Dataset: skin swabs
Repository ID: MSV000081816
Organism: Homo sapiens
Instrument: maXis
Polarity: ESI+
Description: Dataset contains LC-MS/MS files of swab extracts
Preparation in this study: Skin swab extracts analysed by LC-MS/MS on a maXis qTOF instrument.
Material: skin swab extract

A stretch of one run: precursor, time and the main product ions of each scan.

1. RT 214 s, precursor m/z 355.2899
116.9859,118 179.1387,505 252.1251,236 252.2341,1364 252.2894,278 253.2390,1406 263.9977,715 278.8803,370
291.1678,775 296.0412,345 298.0319,690 303.1928,446 309.1001,673 319.1554,429 320.1968,547 321.2047,522
336.1921,429 355.2932,10000

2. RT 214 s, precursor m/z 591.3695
89.0614,5020 131.0712,1094 133.0842,10000 177.1136,8555 179.1202,1146 188.1023,1085 199.1204,1508 221.1407,6494
243.1534,2576 252.1661,1628 254.1410,1249 265.1629,2747 266.1702,1051 274.1791,1094 525.3293,1318 582.8615,2153
583.3646,1223 589.3089,1283

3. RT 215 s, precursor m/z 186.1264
83.0852,5149 89.0415,10000 100.9569,4301 127.0903,3513 128.9482,1030 140.9882,5273 145.1049,9148 163.1143,6241
163.9388,4603 167.1398,2848 181.1240,5997

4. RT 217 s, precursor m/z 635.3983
89.0855,2583 131.0665,2170 133.0884,5015 134.0859,2480 177.1096,5400 193.0586,2170 220.1278,2351 243.1045,2170
243.1466,2688 265.1592,3462 284.9394,2041 315.1614,2119 357.1077,2249 523.2884,2300 545.1485,3567 578.6125,2971
626.8875,5166 635.4074,10000

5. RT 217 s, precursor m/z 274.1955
76.0744,313 113.0584,720 121.0625,227 126.0941,644 136.0825,171 144.1383,2388 152.1057,578 158.1167,787
163.1046,493 170.1133,2474 171.1195,1232 188.1260,10000 189.1342,1564 195.9039,171 204.0087,891 253.9868,720

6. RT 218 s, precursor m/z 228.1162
121.0620,276 162.9270,492 187.0226,803 192.8476,216 211.1299,887 226.1010,756 228.1190,10000

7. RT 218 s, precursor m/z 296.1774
176.0412,2922 181.1558,3564 215.1028,1337 215.1393,4754 233.1553,10000 251.1607,2971 277.1800,3268 279.1612,3219
285.9694,2574 294.1761,1287

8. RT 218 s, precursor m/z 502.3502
89.0597,2732 133.0840,1917 134.0843,1873 147.0975,2423 174.0721,1740 223.1523,2512 228.1258,5815 229.1325,2202
230.1245,2158 251.9547,1938 263.1987,3193 296.1841,10000 296.2449,1785 297.1907,2467 483.2753,1938 485.3306,6982
500.3716,1917 502.3544,8633

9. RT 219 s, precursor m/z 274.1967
95.0467,445 95.0778,386 111.0771,455 129.0922,406 144.1375,1981 145.1371,318 158.1151,646 168.9896,431
170.1254,367 175.1550,294 188.1284,4507 204.9772,563 209.0276,298 209.1539,475 214.0661,323 228.1088,338
271.0934,318 274.2007,10000

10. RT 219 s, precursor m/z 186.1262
99.0620,6134 101.0408,2404 127.0980,2474 128.0957,941 128.9480,488 133.0980,2926 139.1091,3100 145.1051,9690
145.9297,2404 163.1167,10000 163.9380,3554 164.1205,2752

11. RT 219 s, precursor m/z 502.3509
89.0551,2146 95.0866,2075 103.0726,2123 117.0900,2688 133.0894,4529 205.1438,4033 228.1198,8560 249.1713,1981
260.1780,1981 296.1803,5210 297.1909,1934 334.7329,2170 353.1046,2546 404.1485,2666 414.1882,2123 485.3362,4104
500.3439,2688 502.3581,10000

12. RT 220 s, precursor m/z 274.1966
89.0335,2500 144.1415,7158 145.1417,2932 188.1227,10000 197.1151,2717 211.9379,5776

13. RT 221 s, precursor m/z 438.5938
89.0589,3748 89.0808,1306 99.0471,921 117.0929,803 133.0857,8643 163.0990,1157 177.1132,10000 195.1317,1049
221.1351,2356 232.1315,921 237.1336,889 240.0438,1006 243.1531,1188 250.1600,1146 287.1707,1188 307.8547,1573
400.1978,985 436.1843,942

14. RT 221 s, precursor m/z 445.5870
89.0596,7544 102.0678,544 124.0817,844 131.0764,604 133.0864,10000 134.0931,511 155.1008,784 168.1094,521
177.1091,5732 178.1166,1262 199.1254,692 221.1387,4268 265.1610,912 283.1735,917 327.1887,581 351.2066,788
353.2143,640 391.0353,544

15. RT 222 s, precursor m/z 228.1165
163.1112,1674 165.0660,1465 182.1218,1109 183.1013,1151 228.1193,10000

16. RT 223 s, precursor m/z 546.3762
90.0639,6636 101.0569,6636 133.0824,5880 200.1693,5039 228.1279,7058 235.1572,9578 245.1605,7140 302.8120,5630
309.1912,6299 321.0728,6049 373.1969,7645 395.2899,5712 396.9226,6804 512.3607,5376 529.3057,5798 529.3528,8404
530.3828,10000 544.2799,9241

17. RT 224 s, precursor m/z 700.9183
87.0464,2522 89.0601,4656 117.0899,2374 133.0852,10000 177.1135,7422 221.1333,1725 228.1188,2356 230.1505,1725
265.1555,2561 271.1410,1818 297.1927,1892 320.1758,1725 333.1402,1799 339.7090,2263 353.2171,3525 427.2068,2003
587.6296,1744 696.4549,2245

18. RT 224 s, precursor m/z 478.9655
87.0415,784 89.0600,5806 90.0616,1177 131.0687,1133 133.0851,10000 134.0867,2279 144.0760,1077 155.0980,1040
168.1078,1482 177.1117,3892 221.1395,1893 222.1421,909 232.1345,872 243.1518,1500 298.1659,872 353.2083,1002
375.1946,778 476.2766,1108

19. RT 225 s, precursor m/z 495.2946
89.0592,5771 102.0661,937 124.0783,853 130.0865,1011 133.0859,10000 134.0873,1000 155.1017,1267 177.1107,5352
188.0993,1560 221.1361,2335 230.1491,1026 265.1642,1707 314.8672,885 339.1931,1000 482.3136,1157 482.9615,859
483.9543,1094 488.3073,859

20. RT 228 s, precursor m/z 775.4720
87.0574,1361 102.0675,1506 133.0848,3752 144.0750,1334 177.1107,3064 221.1300,1572 228.1295,1057 262.0968,1189
353.2256,1110 430.9876,1295 453.2519,1083 471.7891,1414 656.9296,1070 719.6569,1083 767.4708,1665 767.5214,1836
772.4188,1718 775.4781,10000

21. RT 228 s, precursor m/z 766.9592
117.1145,4443 133.0866,10000 218.1341,3989 221.1346,4900 222.1486,3738 232.1484,3789 265.1543,4697 282.1942,3687
301.1419,3789 302.2746,3940 362.7273,4697 494.3021,4395 538.3131,3838 635.7214,5605 636.9230,3738 653.3508,6567
683.9715,5000 745.4587,3889

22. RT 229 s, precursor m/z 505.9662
89.0600,4778 124.0836,3997 131.0687,1599 133.0852,9106 175.0949,1617 177.1129,10000 178.1140,1338 211.1449,2081
217.1107,1431 221.1401,2212 243.1201,1654 271.0908,1580 280.1126,1636 309.1883,4351 327.1116,1561 436.7860,2101
465.1175,1320 488.3233,1412

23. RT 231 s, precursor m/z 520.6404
133.0836,8745 133.1050,4973 147.1140,4917 168.1080,6230 175.1004,6611 177.1154,10000 178.1124,4153 182.0591,5083
197.0871,5737 208.0633,5630 228.1180,9233 275.1566,4973 276.1010,4043 296.1790,4590 322.2366,4646 409.0285,6611
461.2863,4426 503.1550,4590

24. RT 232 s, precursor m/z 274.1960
101.0769,388 144.1384,1622 177.1229,308 188.0161,623 188.1266,9229 189.1306,725 191.1442,303 193.9743,211
214.0477,400 222.9289,131 231.0823,337 233.1283,343 251.0885,354 251.2838,143 251.7459,126 274.1990,10000

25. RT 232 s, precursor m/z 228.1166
181.9866,1210 183.0856,811 185.1311,630 186.0999,965 186.9451,824 187.9543,850 193.1173,914 204.9710,734
228.1189,10000

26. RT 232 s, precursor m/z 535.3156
85.0285,6011 89.0654,2769 127.0499,2744 129.0553,4688 130.0606,3716 133.0885,10000 147.0616,6382 171.1157,2744
177.1090,5410 221.1359,4165 253.1958,6709 254.1966,3567 271.2031,8306 281.1180,2869 332.2190,2769 413.2967,2917
431.3124,3716 535.3181,2494

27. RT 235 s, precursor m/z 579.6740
89.0611,5942 102.0659,1923 113.0575,1771 117.0893,2349 124.0841,1519 130.0925,1326 133.0846,8379 146.0912,1204
175.0913,1578 177.1122,10000 221.1355,4382 243.1495,4150 265.1631,1599 279.8443,1215 309.1856,1812 391.1878,1295
529.3156,1448 570.3492,1731

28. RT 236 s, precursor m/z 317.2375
120.0692,145 146.0849,141 198.1839,9717 199.1856,753 200.1731,139 317.2421,10000

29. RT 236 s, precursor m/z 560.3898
101.0592,4292 133.0874,4883 186.1203,2004 190.0480,1533 206.1347,1462 219.1507,1627 228.1242,3562 229.1273,2688
237.0781,2617 309.2301,2830 355.9839,1462 363.2011,1650 410.2934,1510 455.9345,1462 494.3581,1721 543.3719,2666
558.3738,2029 560.3981,10000

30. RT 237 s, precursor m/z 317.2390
99.0905,1322 146.0856,621 149.0626,526 149.0937,702 163.1107,1012 169.0939,945 198.1837,10000 199.1850,1066
219.1386,1039 224.2084,945 229.1913,1133 283.1992,1606 298.2316,742 298.2859,729 299.1580,1066 315.1614,985
315.1929,945 317.2375,7681

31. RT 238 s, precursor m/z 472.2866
89.0602,5981 102.0657,1874 133.0849,10000 155.0978,1499 177.1101,8179 193.0470,1244 197.1112,1312 219.1263,1346
221.1365,2471 244.1578,1312 283.1722,1993 309.2108,1908 327.1948,3032 369.1536,2180 373.2777,1653 393.0012,1448
434.1168,1414 470.3540,2113

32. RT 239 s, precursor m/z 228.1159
98.0568,730 124.0852,682 134.8858,635 151.0761,673 172.0768,635 186.9532,597 228.1180,10000

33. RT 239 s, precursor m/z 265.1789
130.0496,1893 134.0440,9546 134.0730,2561 136.0742,2080 155.0720,1840 171.1154,10000 172.1131,1227 183.1695,2294
190.1748,3147 204.1779,2454 206.1352,933 220.8517,1173 241.0961,1840 243.2368,1893 247.0109,1893 249.1718,1840
263.1492,1493

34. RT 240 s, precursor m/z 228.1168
114.9716,1305 153.0925,1164 211.1280,435 228.1207,10000

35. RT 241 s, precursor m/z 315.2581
155.1445,105 212.2000,10000 213.2032,1516

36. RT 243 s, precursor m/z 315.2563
99.1154,1399 127.0717,1109 144.0626,1519 152.0821,1177 155.1457,1313 212.2006,10000 213.2121,887 229.1325,1109
259.1266,836 262.1063,905 271.2022,990 283.1457,734 285.2818,905 297.1779,1092

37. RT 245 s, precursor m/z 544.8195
89.0615,4668 102.0681,1440 115.0489,1115 133.0860,10000 134.0936,1598 155.0996,1346 168.1032,1062 175.0895,1010
177.1120,4102 190.1169,999 191.0979,1062 195.1190,978 203.1252,1388 219.1178,1041 265.1655,1167 369.1429,1052
371.1728,1104 397.8432,947

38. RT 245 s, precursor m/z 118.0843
117.0701,958 118.0863,10000

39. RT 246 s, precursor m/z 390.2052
123.1181,3845 134.0910,2106 139.0769,3562 193.1419,3118 201.0459,4980 203.0388,2590 214.9952,3240 239.1277,2590
275.0989,3359 281.1703,2754 290.1566,2227 330.8712,2834 341.2210,2874 344.2787,2632 348.0395,2874 388.1711,2510
388.3495,3279 390.2083,10000

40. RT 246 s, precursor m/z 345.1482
111.0417,4200 130.0245,2426 155.0677,9055 173.0751,5107 217.0803,2245 217.1058,10000 218.1057,3549 240.2243,2861
251.2009,2897 255.1635,1810 258.0111,2645 267.9145,1883 269.8851,1630 280.0824,2064 325.1932,2064 326.2316,3041
326.3018,3694 343.1638,2897

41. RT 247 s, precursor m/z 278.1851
91.0532,500 105.0703,1983 117.0695,2425 129.0689,511 155.0834,1095 178.0791,1350 179.0837,950 191.0838,4118
192.0877,836 193.1002,903 202.0764,662 203.0834,964 204.0966,561 205.1005,1301 218.1087,2108 231.1148,648
233.1329,10000 234.1330,1260

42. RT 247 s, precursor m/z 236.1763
95.0838,538 109.1038,393 110.1078,447 120.0655,283 126.1070,244 141.1019,1153 153.0998,332 154.9313,275
171.0847,477 171.1115,10000 172.1140,1520 183.1725,1245 184.1878,328 193.9707,218 212.0572,237 226.2142,2489
227.2162,726 236.1787,1810

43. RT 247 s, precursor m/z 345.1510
105.0358,6189 171.0837,9237 174.0822,7715 179.0654,8571 183.0773,7999 188.1271,7334 188.8600,6478 194.0449,6952
217.1062,10000 219.1145,5807 243.1028,5142 257.0493,5046 267.0980,6859 275.1714,6952 304.8589,6379 326.2361,4763
330.0429,8190 345.1547,9907

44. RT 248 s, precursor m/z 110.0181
77.9994,5874 87.0069,5117 98.0128,6743 110.0217,10000

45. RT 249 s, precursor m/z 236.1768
128.1138,1273 155.1263,364 162.1358,1785 171.1132,10000 171.1515,1240 172.9554,959 183.1726,1240 193.1207,1570
201.1513,2050 219.1594,1504 226.2141,4497 227.2160,1124

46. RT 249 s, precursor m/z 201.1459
127.1127,10000 179.0135,6888 181.0630,8404 182.9556,1344

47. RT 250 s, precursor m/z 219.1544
127.1114,10000 128.1065,656 128.8631,251 145.1254,722 186.1363,435 201.1125,943 201.1469,7607 201.1735,1349
202.1538,1187 219.1558,715

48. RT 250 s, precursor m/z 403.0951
97.0634,627 149.0388,592 150.0212,572 171.0990,717 193.0485,9883 194.0538,1838 237.0741,2507 273.0841,565
297.0450,1013 298.0481,661 323.1845,661 341.0685,4470 342.0673,889 359.0744,4573 360.0807,1095 385.0922,10000
386.0923,2356 387.0923,585

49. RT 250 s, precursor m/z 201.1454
145.1232,1936 160.9880,1698 165.1281,2494 172.1694,1750 176.9511,371 179.9868,1486 201.1466,10000

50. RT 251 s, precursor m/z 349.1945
127.0724,1497 171.1163,5635 185.0959,2286 188.1457,1414 199.9814,1663 213.1465,1580 217.1166,2974 228.0713,1600
241.1859,1414 257.1897,10000 258.2007,2328 277.2144,3223 285.1845,3867 287.1962,2141 303.2107,1747 329.2653,2017
331.1901,8979 349.1955,6113

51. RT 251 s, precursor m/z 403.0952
177.0923,1849 183.1174,1918 193.0505,10000 231.2102,1895 233.0735,1895 237.0802,3264 241.1752,1324 297.0439,1689
325.2011,1393 341.0636,3494 342.2171,1758 358.1939,1986 359.0657,2581 367.1879,1438 369.2530,1256 385.0927,6348
385.1774,1324 387.2470,1324

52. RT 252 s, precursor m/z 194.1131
81.0703,2208 135.0931,2133 164.0970,2793 177.0083,1625 188.0056,1193 194.1161,10000

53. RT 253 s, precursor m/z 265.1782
98.0839,629 98.9847,708 109.1040,1213 132.0613,708 154.9917,562 169.0985,989 171.1090,1764 172.1155,1034
183.1797,753 185.0915,10000 189.1682,787 198.7763,1068 213.9658,764 224.1964,955 226.2150,9058 227.2172,3652
247.0886,1101 265.1760,1461

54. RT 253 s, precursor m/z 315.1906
145.0983,2059 149.0779,1327 171.0724,1267 182.1122,1346 183.1164,1327 187.1242,1722 195.1227,1802 197.1393,1703
212.1956,1544 222.1874,1901 231.1314,1346 234.1264,1565 252.1774,1387 269.1841,4912 273.1635,1802 296.2049,1624
313.2031,2751 315.1923,10000

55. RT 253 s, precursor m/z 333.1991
113.0975,1803 150.0604,1403 196.8577,1293 197.0599,1348 198.1334,1530 212.1991,10000 213.2054,7524 230.1265,892
243.1738,1093 255.1360,783 269.1874,2168 289.1781,1184 297.1884,1311 316.1948,2277 317.1934,1147 331.1617,1129
331.2061,1166 331.2595,1840

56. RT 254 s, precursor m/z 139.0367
81.9358,461 92.0565,440 93.0327,531 95.0491,2771 97.9922,563 111.0108,381 121.0272,1223 121.0620,579
139.0398,10000

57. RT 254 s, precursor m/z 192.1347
91.0554,151 91.0711,86 100.0723,71 117.0260,63 119.0499,1241 135.1202,156 165.9269,87 167.9731,59
175.1528,61 192.1376,10000

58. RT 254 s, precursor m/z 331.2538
135.1140,319 161.1286,406 163.1074,253 177.0516,250 198.1928,243 212.1996,10000 213.2024,1014 213.2426,330
214.2065,453 244.0808,257 255.0708,268 270.1984,311 285.1879,293 288.0265,293 301.1318,395 313.1344,243
315.2005,300 331.2574,5303

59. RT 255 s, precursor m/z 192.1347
100.0761,98 119.0492,1638 120.0535,200 192.1371,10000

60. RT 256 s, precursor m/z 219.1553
84.0923,111 109.1010,316 127.1118,7075 128.1126,212 129.1260,102 145.1229,458 146.1266,140 201.1474,10000
202.1481,1301 203.1560,202

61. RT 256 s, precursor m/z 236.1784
95.0934,287 109.1003,307 110.1088,346 123.1202,414 126.0802,633 127.0834,499 170.1274,10000 171.1147,379
171.1330,532 183.1729,2375 189.1605,320 192.1369,1896 201.1452,3313 202.1514,395 210.1913,339 219.1581,3059
220.0899,343 220.1594,300

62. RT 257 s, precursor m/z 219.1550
83.0194,369 127.0873,342 127.1117,8306 128.1191,602 145.1194,697 201.1483,10000 202.1512,1781 203.1709,333

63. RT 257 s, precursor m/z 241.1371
152.1155,550 197.0102,557 200.0010,479 241.1404,10000

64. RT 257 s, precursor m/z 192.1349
119.0510,748 120.0527,455 127.1055,287 135.1022,389 145.9853,533 150.0246,479 151.9466,545 165.1624,635
170.9486,503 175.1500,533 192.1361,10000

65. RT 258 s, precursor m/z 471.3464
89.0669,1866 190.0253,1576 201.1045,1678 228.1245,1387 237.0687,1233 245.0942,1678 251.1286,1576 264.0627,1387
268.8619,1353 352.2955,4297 387.1299,1199 425.3569,1182 426.1078,1267 431.0476,1438 433.6858,1233 436.2749,1147
455.3206,1404 471.3519,10000

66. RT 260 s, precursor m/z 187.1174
141.9595,944 144.9197,859 145.1017,652 145.9379,217 146.1032,699 163.1184,623 169.1251,1908 170.1206,1378
187.1192,10000

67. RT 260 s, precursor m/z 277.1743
105.0704,1194 119.0882,1194 125.1064,1726 147.0821,2952 149.0507,1097 149.0943,2500 149.1359,1807 173.1241,1355
189.1651,1259 191.0864,1677 195.0069,1548 207.1414,1210 225.1031,1064 231.1717,5288 259.1701,2563 260.1750,1484
275.1659,10000 277.1751,7725

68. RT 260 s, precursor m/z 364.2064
148.0792,4563 162.1048,3442 169.0854,2732 188.1253,2515 195.0148,2842 201.1646,2323 212.1251,2323 213.1481,3169
228.1202,2458 239.1304,2869 255.1773,2678 316.0719,2651 316.2065,4180 333.2065,4399 334.2162,3906 337.7730,2377
347.2085,3442 364.2101,10000

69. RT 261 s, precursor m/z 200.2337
158.9642,669 163.1153,351 182.9650,1221 200.2359,10000

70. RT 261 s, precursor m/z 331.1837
105.0294,900 159.0741,1583 160.0962,1127 165.1403,1007 199.1100,1092 203.1063,10000 204.1130,1882 215.1127,1499
225.1273,1092 227.1421,2482 249.1292,971 249.1642,1607 285.1962,1583 295.1956,1139 313.1808,2242 314.1882,1499
328.9995,995 329.1720,959

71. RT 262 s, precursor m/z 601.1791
89.0593,7773 117.0930,2798 124.0815,2034 131.0615,1890 132.1039,2537 133.0869,3899 146.0926,4666 166.0872,2559
173.1235,2106 177.0799,2393 203.1288,2081 216.0358,2129 216.8551,2081 265.1697,1890 361.6948,2776 442.2307,2393
477.2520,3086 601.1826,10000

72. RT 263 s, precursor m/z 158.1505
116.9804,1166 120.9784,865 124.9665,878 139.9861,1088 158.1540,10000

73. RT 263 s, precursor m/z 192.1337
119.0465,3762 149.9485,3843 150.1082,342 192.1366,10000

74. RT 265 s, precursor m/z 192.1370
95.0860,10000 100.0811,9820 107.0869,7520 119.0489,6900 135.0438,5927 145.1011,9293 150.9483,4160 173.0715,4777
175.1544,8760
